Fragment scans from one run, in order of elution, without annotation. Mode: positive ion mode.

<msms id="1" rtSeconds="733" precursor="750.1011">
<mz_values>200.9556 348.9916 679.1994 692.9382 693.9656 708.9613 709.9645 710.9598 711.9626 746.1028 746.2327 746.4084 747.1152 747.2432 747.4172 748.1597 748.1957 748.2505</mz_values>
<intensity_values>4 4 4 5 4 100 53 53 19 4 6 10 3 6 9 3 5 3</intensity_values>
</msms>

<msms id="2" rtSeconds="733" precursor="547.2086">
<mz_values>117.9671 157.0000 270.1539 278.9587 280.0370 298.1451 302.9461 321.0598 406.0213 456.0665 460.9827 487.1076 495.1996 543.0643 543.4909 545.0391 545.0946 545.2235</mz_values>
<intensity_values>26 20 25 25 29 21 28 25 20 26 20 22 22 29 23 69 100 24</intensity_values>
</msms>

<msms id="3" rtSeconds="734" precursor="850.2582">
<mz_values>158.8728 164.0215 214.8442 216.8387 258.2737 268.1599 279.0422 372.0441 582.5135 602.4990 608.2578 609.2676 637.2767 846.0688 846.1249 847.1208 848.0828 848.1951</mz_values>
<intensity_values>58 38 89 69 38 38 40 38 39 41 100 44 45 45 54 83 74 56</intensity_values>
</msms>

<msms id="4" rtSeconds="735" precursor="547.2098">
<mz_values>146.0543 189.0494 228.1064 248.9998 270.1575 279.0284 280.0363 282.0079 294.0512 326.1390 435.0179 544.1714 544.2253 544.9509 544.9835 545.0634 545.1053 545.2816</mz_values>
<intensity_values>26 28 28 21 20 51 22 25 20 24 28 31 65 30 26 57 100 28</intensity_values>
</msms>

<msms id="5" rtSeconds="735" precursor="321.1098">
<mz_values>136.0027 180.9454 184.7833 188.0223 219.9682 252.7388 279.0322 318.9626 319.0851</mz_values>
<intensity_values>73 77 60 59 52 57 47 100 61</intensity_values>
</msms>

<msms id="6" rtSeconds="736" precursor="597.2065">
<mz_values>226.8069 279.0164 280.0191 341.0284 342.0307</mz_values>
<intensity_values>3 100 15 16 3</intensity_values>
</msms>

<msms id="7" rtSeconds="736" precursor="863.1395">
<mz_values>199.9798 203.0156 264.1093 270.8100 282.0974 301.0231 582.8782 583.8699 583.8851 585.8881 606.8633 775.0239 858.1702 858.9887 860.1091 860.9299 861.1426 863.1314</mz_values>
<intensity_values>44 44 47 43 55 65 86 76 62 56 58 48 46 100 75 43 61 51</intensity_values>
</msms>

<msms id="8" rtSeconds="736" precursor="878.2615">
<mz_values>146.0068 163.9808 216.9710 226.8084 243.7789 255.0705 313.1021 392.0493 554.8708 582.8833 583.8824 634.2161 810.9423 811.9352 812.9493 849.5722 875.0621 876.0643</mz_values>
<intensity_values>13 13 25 16 18 14 12 14 26 20 12 30 67 41 37 12 14 100</intensity_values>
</msms>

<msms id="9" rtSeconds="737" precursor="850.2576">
<mz_values>146.0145 158.8564 214.8186 216.8196 226.7921 290.9934 608.1884 609.1917 636.1934 637.1924 777.9980 845.9913 846.0291 846.1578 846.9688 848.0098 848.0754 848.1479</mz_values>
<intensity_values>31 32 46 39 100 40 70 39 32 30 32 41 65 32 32 41 30 44</intensity_values>
</msms>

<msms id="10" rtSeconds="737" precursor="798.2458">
<mz_values>134.0050 136.0188 204.9749 216.8178 226.7902 248.9815 328.9701 350.0242 352.1483 442.0084 501.9187 556.1906 584.1423 584.2004 585.2067 585.8649 794.9947 795.9435</mz_values>
<intensity_values>32 100 58 56 60 34 31 34 32 37 31 92 32 68 64 34 44 34</intensity_values>
</msms>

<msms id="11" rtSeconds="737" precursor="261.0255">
<mz_values>200.8432 215.8357 218.9243 258.9335 258.9679</mz_values>
<intensity_values>98 78 100 96 82</intensity_values>
</msms>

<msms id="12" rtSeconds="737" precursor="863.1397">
<mz_values>136.0230 152.9387 193.0625 282.0832 288.7985 573.7932 582.8412 583.8452 587.1320 606.8217 751.3772 818.0754 858.9468 859.0905 860.0142 860.8797 860.9774 861.1127</mz_values>
<intensity_values>44 46 36 36 42 38 100 62 37 59 47 45 60 39 59 86 60 52</intensity_values>
</msms>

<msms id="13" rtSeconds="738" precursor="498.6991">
<mz_values>143.9855 146.0097 158.8551 192.9575 225.9470 226.7943 228.9774 240.0970 254.1048 271.1255 362.6713 398.1024 450.1934 482.3249 495.0030 495.4902 495.8889 496.0041</mz_values>
<intensity_values>9 9 34 8 9 100 8 9 10 10 16 10 8 10 9 9 16 11</intensity_values>
</msms>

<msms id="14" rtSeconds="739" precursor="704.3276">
<mz_values>158.8586 226.8020 248.9833 294.7449 304.9740 359.0235 373.9976 466.2238 494.9359 498.5718 635.0435 663.0300 700.9510 701.0005 701.0501 701.9478 702.0627 702.1385</mz_values>
<intensity_values>53 100 44 26 24 34 25 40 25 39 24 33 24 31 35 24 26 40</intensity_values>
</msms>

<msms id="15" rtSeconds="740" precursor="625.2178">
<mz_values>164.0095 312.1048 330.9883 340.1475 348.9850 351.0383 369.0072 373.0139 461.0759 462.0878 468.4647 523.2766 558.1395 591.5255 607.0273 622.0562 623.0107 623.0844</mz_values>
<intensity_values>69 76 68 70 45 58 72 55 100 62 54 48 59 62 66 70 76 83</intensity_values>
</msms>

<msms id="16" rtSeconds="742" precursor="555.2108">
<mz_values>164.0084 175.0470 226.1170 254.1380 264.1232 278.9996 279.0229 282.1418 306.9631 326.0670 339.1648 506.9149 507.0986 508.2471 551.4977 552.0191 552.2749 553.0562</mz_values>
<intensity_values>49 60 43 43 52 49 47 64 45 51 44 45 56 49 56 72 100 82</intensity_values>
</msms>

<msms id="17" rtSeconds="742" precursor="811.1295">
<mz_values>142.8882 146.0286 150.0396 201.9370 226.8155 302.9954 355.8378 554.8784 582.8940 583.8911 598.2661 797.0441 807.0329 807.0676 809.0153 809.0950 809.1425 809.1611</mz_values>
<intensity_values>27 100 25 27 35 24 24 52 30 25 52 26 24 23 33 41 29 27</intensity_values>
</msms>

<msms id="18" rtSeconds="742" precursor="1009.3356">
<mz_values>110.9900 226.8144 314.0868 362.7029 372.6783 636.2587 810.9543 906.2737 1003.9244 1004.9351 1005.1428 1005.9302 1006.0209 1006.1246 1006.2900 1006.9348 1007.0516 1007.1435</mz_values>
<intensity_values>17 60 18 33 21 28 26 16 19 21 26 100 26 28 19 87 36 21</intensity_values>
</msms>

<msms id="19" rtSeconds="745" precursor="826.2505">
<mz_values>135.9728 187.0510 193.0574 200.8582 216.8406 224.8652 226.8192 242.8599 314.0176 345.0172 582.2582 583.2601 610.2773 621.1030 822.1015 823.0493 823.1288 824.1094</mz_values>
<intensity_values>7 6 6 5 9 5 10 8 5 6 15 8 11 6 11 7 9 100</intensity_values>
</msms>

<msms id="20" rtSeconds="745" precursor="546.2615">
<mz_values>107.0277 121.9905 158.8750 253.0833 272.9193 296.1749 305.0340 320.0396 321.0333 350.4188 402.7393 432.7438 480.9726 511.5130 542.9861 543.0650 544.1667 544.2234</mz_values>
<intensity_values>16 14 13 13 14 20 14 13 14 14 13 13 21 17 21 47 31 100</intensity_values>
</msms>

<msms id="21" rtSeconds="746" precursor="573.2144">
<mz_values>143.9968 190.9490 248.9467 251.0101 256.9420 279.0171 370.9240 426.8551 470.0599 482.4551 505.9244 557.1102 569.8419 569.9954 570.0936 570.9537 571.1000 571.1473</mz_values>
<intensity_values>57 51 51 57 44 97 58 46 52 43 54 43 42 44 51 44 100 67</intensity_values>
</msms>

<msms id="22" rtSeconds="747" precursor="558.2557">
<mz_values>162.8313 216.7970 264.0930 277.0014 279.0217 280.0227 294.7531 306.0870 425.8610 471.1130 518.2009 524.5287 525.0255 538.1900 554.9645 555.0740 556.0753 556.2136</mz_values>
<intensity_values>39 40 41 40 42 100 48 41 47 41 42 41 56 41 42 61 47 44</intensity_values>
</msms>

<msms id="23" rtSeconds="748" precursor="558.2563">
<mz_values>170.9941 211.0205 221.7657 226.7907 248.9802 344.9298 357.9954 370.9062 396.8898 403.4842 447.3036 526.9382 535.1627 554.4860 554.9110 555.0477 556.0635 556.1737</mz_values>
<intensity_values>25 23 24 23 22 23 25 23 24 22 27 24 27 31 31 100 40 22</intensity_values>
</msms>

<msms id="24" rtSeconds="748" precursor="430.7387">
<mz_values>90.9162 158.8556 164.9737 185.9647 213.9698 226.7942 226.8336 227.7986 228.8094 291.7956 294.7302 295.0364 357.9149 369.0198 428.0538 428.8731 429.0179 429.0720</mz_values>
<intensity_values>8 31 8 9 10 100 8 8 11 13 11 8 9 8 11 16 13 12</intensity_values>
</msms>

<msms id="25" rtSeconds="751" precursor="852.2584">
<mz_values>100.0044 146.0651 212.2336 216.8792 226.8601 244.9029 313.1669 447.1719 566.6526 608.3563 609.3702 610.3596 636.3841 848.2363 848.3360 849.2379 850.2570 852.2575</mz_values>
<intensity_values>5 6 5 8 9 8 5 5 7 10 16 6 7 6 5 6 64 100</intensity_values>
</msms>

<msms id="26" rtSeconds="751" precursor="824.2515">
<mz_values>136.0023 214.8808 224.9403 305.0200 341.0752 342.8634 387.0868 517.1429 557.2664 582.3521 583.3592 610.3810 611.3660 702.5822 821.2510 821.2766 822.2575 824.2565</mz_values>
<intensity_values>6 10 7 5 6 6 7 5 6 12 10 11 6 5 12 10 10 100</intensity_values>
</msms>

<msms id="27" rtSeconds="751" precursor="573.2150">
<mz_values>164.9217 174.8665 193.0884 226.8632 279.0815 298.1509 301.0853 311.1701 329.0604 335.0755 339.0535 366.8287 413.2147 438.9714 484.2152 535.0485 571.0745 573.2137</mz_values>
<intensity_values>7 7 6 6 14 5 6 6 6 5 6 6 5 5 5 6 5 100</intensity_values>
</msms>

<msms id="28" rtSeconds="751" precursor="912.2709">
<mz_values>158.8988 226.8591 270.0164 294.8163 430.7395 602.9645 700.1647 703.5740 726.1784 729.1831 775.2115 776.2104 784.2299 810.1957 812.2113 909.2681 910.2603 912.2646</mz_values>
<intensity_values>16 74 16 17 13 15 14 13 15 23 100 29 14 15 14 27 15 40</intensity_values>
</msms>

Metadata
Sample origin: Cyanobacteria
Acquired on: maXis
Preparation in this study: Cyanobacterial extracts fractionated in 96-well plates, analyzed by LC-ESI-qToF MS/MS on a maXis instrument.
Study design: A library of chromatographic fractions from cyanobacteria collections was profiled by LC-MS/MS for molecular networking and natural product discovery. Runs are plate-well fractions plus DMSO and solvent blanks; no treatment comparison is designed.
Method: LC-ESI-qToF MS/MS, maXis
Dataset: Cyanobacteria
MassIVE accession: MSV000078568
